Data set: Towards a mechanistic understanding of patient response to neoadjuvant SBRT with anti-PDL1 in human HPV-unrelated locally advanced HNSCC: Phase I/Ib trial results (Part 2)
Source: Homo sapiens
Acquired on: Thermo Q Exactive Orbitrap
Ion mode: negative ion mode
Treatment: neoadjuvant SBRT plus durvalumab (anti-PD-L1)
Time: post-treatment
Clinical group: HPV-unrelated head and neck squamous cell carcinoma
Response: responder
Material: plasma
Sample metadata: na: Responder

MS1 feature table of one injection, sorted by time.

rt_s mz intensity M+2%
119 323.190 2.7e4 -
119 121.101 1.9e4 -
120 270.208 8.4e4 -
120 307.195 3.4e4 -
120 367.215 1.4e4 -
120 285.207 1.2e4 -
120 446.171 5.5e3 -
120 351.203 1.8e5 -
120 257.176 1.2e5 -
120 213.149 7.8e4 -
120 365.164 6.1e4 -
120 283.192 5.4e4 -
120 201.149 4.5e4 -
120 112.987 4.4e4 -
120 177.091 3.0e4 -
120 411.170 2.6e4 -
120 268.192 1.7e4 -
120 409.236 1.7e4 -
120 313.120 1.5e4 -
120 366.221 1.3e4 -
120 389.274 1.3e4 -
120 419.152 1.3e4 -
120 468.289 1.1e4 -
120 425.186 9.5e3 -
120 383.175 9.2e3 -
120 391.306 9.1e3 -
120 237.149 9.0e3 -
120 403.288 7.9e3 -
120 856.603 7.4e3 -
120 449.294 5.5e3 -
121 580.362 1.5e5 -
121 269.176 2.4e4 -
121 556.318 2.3e4 -
121 391.287 1.9e4 -
121 316.739 1.8e4 -
121 520.393 7.7e3 -
122 229.180 1.3e4 -
123 854.592 2.7e4 -
123 831.596 1.1e4 -
123 832.607 1.1e4 -
123 239.059 1.5e5 -
123 829.580 2.3e4 -
123 167.107 2.0e4 -
123 405.268 1.9e4 -
123 793.536 9.0e3 -
124 143.107 1.1e5 -
124 271.191 2.1e4 -
124 129.032 1.3e4 -
125 128.011 5.0e4 -
125 114.008 2.4e4 -
125 282.207 4.6e4 -
125 215.165 2.8e4 -
126 227.165 1.2e5 -
126 214.109 1.3e4 -
126 122.054 1.2e4 -
126 218.104 1.2e4 -
127 164.082 1.5e4 -
127 110.043 1.5e4 -
127 193.072 1.3e4 -
127 203.093 1.3e4 -
127 114.008 5.0e4 -
127 122.071 1.3e4 -
128 169.122 1.2e5 -
128 473.218 1.2e5 -
128 449.173 2.6e4 -
128 533.406 1.8e4 -
130 128.011 1.7e5 -
130 176.033 2.0e4 -
130 114.008 9.9e4 -
130 127.014 3.6e4 -
130 139.025 7.5e4 -
130 75.007 6.6e4 -
130 85.003 6.1e4 -
130 136.998 3.2e4 -
130 151.014 3.0e4 -
130 164.029 2.3e4 -
130 112.003 2.3e4 -
131 98.035 1.4e5 -
131 99.990 8.5e4 -
131 187.025 8.3e4 -
131 137.034 7.6e4 -
131 126.030 7.5e4 -
131 117.008 4.5e4 -
131 72.992 3.8e4 -
131 218.068 3.7e4 -
131 154.025 2.6e4 -
131 165.004 5.4e4 -
131 164.033 4.5e4 -
131 109.027 3.7e4 -
131 212.021 2.2e4 -
132 111.019 1.8e5 -
132 162.030 1.3e5 -
132 137.046 1.2e5 -
132 115.014 1.0e5 -
132 204.052 1.0e5 -
132 176.057 8.7e4 -
132 109.998 8.1e4 -
132 215.068 7.9e4 -
132 140.009 7.8e4 -
132 215.032 7.1e4 -
132 137.022 5.8e4 -
132 140.045 5.5e4 -
132 137.009 4.6e4 -
132 189.052 4.4e4 -
132 112.998 4.1e4 -
132 192.052 4.0e4 -
132 166.025 3.8e4 -
132 181.035 3.6e4 -
132 178.036 3.4e4 -
132 141.030 3.4e4 -
132 164.009 3.3e4 -
132 205.036 3.1e4 -
132 253.048 3.1e4 -
132 112.014 3.0e4 -
132 114.029 3.0e4 -
132 178.025 2.9e4 -
132 114.018 2.8e4 -
132 187.081 2.8e4 -
132 228.064 2.4e4 -
132 148.014 1.6e5 -
132 96.008 1.3e5 -
132 214.073 8.1e4 -
132 214.036 8.1e4 -
132 152.045 5.9e4 -
132 145.998 4.7e4 -
132 149.035 4.4e4 -
132 266.080 4.3e4 -
132 243.063 4.2e4 -
132 162.049 4.1e4 -
132 231.063 3.9e4 -
132 206.031 3.9e4 -
132 139.014 3.6e4 -
132 230.068 3.6e4 -
132 189.028 3.4e4 -
132 217.047 3.4e4 -
132 164.057 3.0e4 -
132 121.003 9.7e4 -
132 195.030 4.3e4 -
132 224.094 3.3e4 -
133 114.008 1.4e5 -
133 123.006 9.6e4 -
133 104.011 9.2e4 -
133 100.014 7.1e4 -
133 105.008 6.7e4 -
133 106.027 4.7e4 -
133 124.998 4.3e4 -
133 162.041 1.8e5 -
133 121.998 1.6e5 -
133 177.041 1.5e5 -
133 148.033 1.4e5 -
133 79.016 1.3e5 -
133 173.033 1.1e5 -
133 84.008 9.0e4 -
133 123.038 8.9e4 -
133 96.019 8.5e4 -
133 216.052 8.2e4 -
133 167.020 7.6e4 -
133 187.036 7.4e4 -
133 125.034 7.1e4 -
133 305.197 6.8e4 -
133 109.022 6.6e4 -
133 100.003 4.5e4 -
133 122.011 4.2e4 -
133 152.009 4.0e4 -
133 179.020 3.7e4 -
133 192.015 3.5e4 -
133 227.032 3.4e4 -
133 150.049 2.9e4 -
133 124.027 2.8e4 -
133 172.034 2.6e4 -
133 214.048 2.6e4 -
133 122.054 2.4e4 -
133 262.085 3.5e4 -
133 127.015 3.4e4 -
133 255.063 2.9e4 -
134 271.228 3.6e4 -
134 126.008 3.4e4 -
134 171.041 1.4e5 -
134 154.027 1.3e5 -
134 156.019 8.1e4 -
134 191.057 6.3e4 -
134 156.007 6.1e4 -
134 241.084 5.6e4 -
134 254.079 4.5e4 -
134 251.069 4.5e4 -
134 197.021 4.5e4 -
134 184.050 4.2e4 -
134 213.041 4.1e4 -
134 174.049 3.9e4 -
134 145.022 3.9e4 -
134 226.036 3.7e4 -
134 174.017 3.5e4 -
134 191.020 3.5e4 -
134 172.014 3.5e4 -
134 134.018 3.5e4 -
134 134.011 3.4e4 -
134 151.061 3.2e4 -
134 275.080 3.0e4 -
134 247.073 2.7e4 -
134 239.032 2.6e4 -
134 226.061 2.3e4 -
135 146.022 1.6e5 -
135 199.037 1.6e5 -
135 169.015 1.5e5 -
135 223.073 1.4e5 -
135 225.052 1.4e5 -
135 155.023 1.3e5 -
135 196.026 1.0e5 -
135 210.041 1.0e5 -
135 121.022 8.9e4 -
135 169.026 8.7e4 -
135 145.038 8.5e4 -
135 172.038 7.3e4 -
135 182.010 6.6e4 -
135 160.033 6.5e4 -
135 172.051 6.0e4 -
135 209.021 5.7e4 -
135 199.062 5.3e4 -
135 269.212 4.9e4 -
135 159.054 4.6e4 -
135 156.038 4.6e4 -
135 198.053 4.4e4 -
135 157.027 4.3e4 -
135 253.809 4.0e4 -
135 174.053 3.7e4 -
135 236.057 3.6e4 -
135 169.034 3.5e4 -
135 443.242 3.5e4 -
135 209.046 3.3e4 -
135 454.273 3.0e4 -
135 135.019 1.4e5 -
135 106.016 9.9e4 -
135 119.048 9.8e4 -
135 197.046 9.8e4 -
135 77.013 7.7e4 -
135 238.048 6.4e4 -
135 153.020 5.8e4 -
135 147.006 4.0e4 -
135 208.050 3.7e4 -
135 179.023 3.5e4 -
135 211.062 3.4e4 -
135 249.053 3.3e4 -
135 239.068 9.0e4 -
135 203.057 4.0e4 -
135 135.042 4.0e4 -
135 250.048 3.9e4 -
135 147.043 3.6e4 -
135 215.057 2.5e4 -
136 467.286 7.3e4 -
136 173.057 6.6e4 -
136 200.021 6.5e4 -
136 226.073 5.3e4 -
136 133.022 4.3e4 -
136 260.069 3.7e4 -
136 295.807 3.3e4 -
136 196.038 3.0e4 -
136 276.100 2.9e4 -
136 185.070 2.9e4 -
136 129.045 2.4e4 -
136 176.033 2.2e4 -
136 114.008 1.2e5 -
136 133.039 1.1e5 -
136 197.154 1.0e5 -
136 188.021 7.7e4 -
136 154.040 6.4e4 -
136 120.043 6.1e4 -
136 226.084 5.2e4 -
136 212.045 5.0e4 -
136 228.052 5.0e4 -
136 187.045 4.0e4 -
136 249.089 3.5e4 -
136 253.084 3.4e4 -
136 211.049 2.9e4 -
136 187.081 2.8e4 -
136 215.104 2.3e4 -
136 154.027 1.8e5 -
136 180.031 1.8e5 -
136 185.046 1.8e5 -
136 194.046 1.7e5 -
136 131.011 1.6e5 -
136 161.009 1.5e5 -
136 185.057 1.4e5 -
136 212.057 1.4e5 -
136 221.058 1.4e5 -
136 189.041 1.3e5 -
136 202.036 1.2e5 -
136 160.038 1.2e5 -
136 160.014 1.2e5 -
136 132.006 1.2e5 -
136 211.037 1.1e5 -
136 236.069 1.1e5 -
136 193.026 1.1e5 -
136 128.024 1.0e5 -
136 165.020 9.8e4 -
136 181.026 9.6e4 -
136 183.054 9.5e4 -
136 158.054 9.4e4 -
136 201.052 9.4e4 -
136 223.037 9.2e4 -
136 208.062 9.1e4 -
136 210.053 8.1e4 -
136 229.047 7.8e4 -
136 131.043 7.7e4 -
136 185.021 7.7e4 -
136 206.046 7.3e4 -
136 185.033 7.2e4 -
136 252.064 7.2e4 -
136 173.009 6.8e4 -
136 224.057 6.7e4 -
136 140.012 6.7e4 -
136 250.084 6.4e4 -
136 171.054 6.4e4 -
136 199.025 6.2e4 -
136 196.050 6.1e4 -
136 233.058 6.0e4 -
136 240.064 5.6e4 -
136 180.040 5.3e4 -
136 171.018 5.2e4 -
136 264.064 5.2e4 -
136 194.034 4.8e4 -
136 226.048 4.7e4 -
136 222.078 4.7e4 -
136 212.068 4.6e4 -
136 195.067 4.4e4 -
136 220.037 4.3e4 -
136 246.053 4.1e4 -
136 224.032 3.9e4 -
136 210.065 3.9e4 -
136 199.049 3.8e4 -
136 181.039 3.6e4 -
136 195.054 3.3e4 -
136 232.037 3.2e4 -
136 212.021 3.1e4 -
136 162.053 2.9e4 -
136 277.096 2.8e4 -
136 256.059 2.4e4 -
137 168.043 8.2e4 -
137 208.026 5.9e4 -
137 197.034 4.9e4 -
137 148.001 4.7e4 -
137 150.017 4.4e4 -
137 220.062 3.9e4 -
137 96.031 3.3e4 -
137 192.015 3.2e4 -
137 149.009 1.4e5 -
137 207.042 1.3e5 -
137 237.053 8.1e4 -
137 297.243 8.0e4 -
137 176.020 7.1e4 -
137 235.073 6.8e4 -
137 201.041 6.0e4 -
137 248.069 5.8e4 -
137 222.042 5.3e4 -
137 109.014 4.5e4 -
137 266.116 3.6e4 -
137 185.010 3.6e4 -
137 203.068 3.5e4 -
137 188.033 3.4e4 -
137 235.037 3.3e4 -
137 132.043 3.2e4 -
137 193.051 3.1e4 -
137 181.015 3.1e4 -
137 105.027 3.0e4 -
137 263.080 2.7e4 -
137 227.068 1.2e5 -
137 135.038 6.3e4 -
137 187.049 6.2e4 -
137 179.056 6.0e4 -
137 241.048 4.9e4 -
137 162.017 3.5e4 -
137 238.073 2.4e4 -
138 185.154 5.0e4 -
138 150.049 1.9e4 -
138 194.021 2.6e4 -
139 129.032 1.2e5 -
139 114.008 1.2e5 -
139 192.031 7.7e4 -
139 148.070 2.6e4 -
139 223.170 1.1e5 -
140 148.038 7.7e4 -
140 161.033 4.5e4 -
140 185.065 4.5e4 -
140 157.038 4.4e4 -
140 150.041 2.7e4 -
140 254.043 2.1e4 -
140 114.008 1.3e5 -
140 105.032 1.2e5 -
140 129.019 8.4e4 -
140 117.027 8.0e4 -
140 158.022 7.6e4 -
140 133.027 7.6e4 -
140 93.027 7.5e4 -
140 118.015 7.0e4 -
140 115.029 6.4e4 -
140 105.019 6.1e4 -
140 92.013 3.4e4 -
140 104.000 3.4e4 -
140 243.100 2.7e4 -
140 125.009 2.7e4 -
140 110.023 2.6e4 -
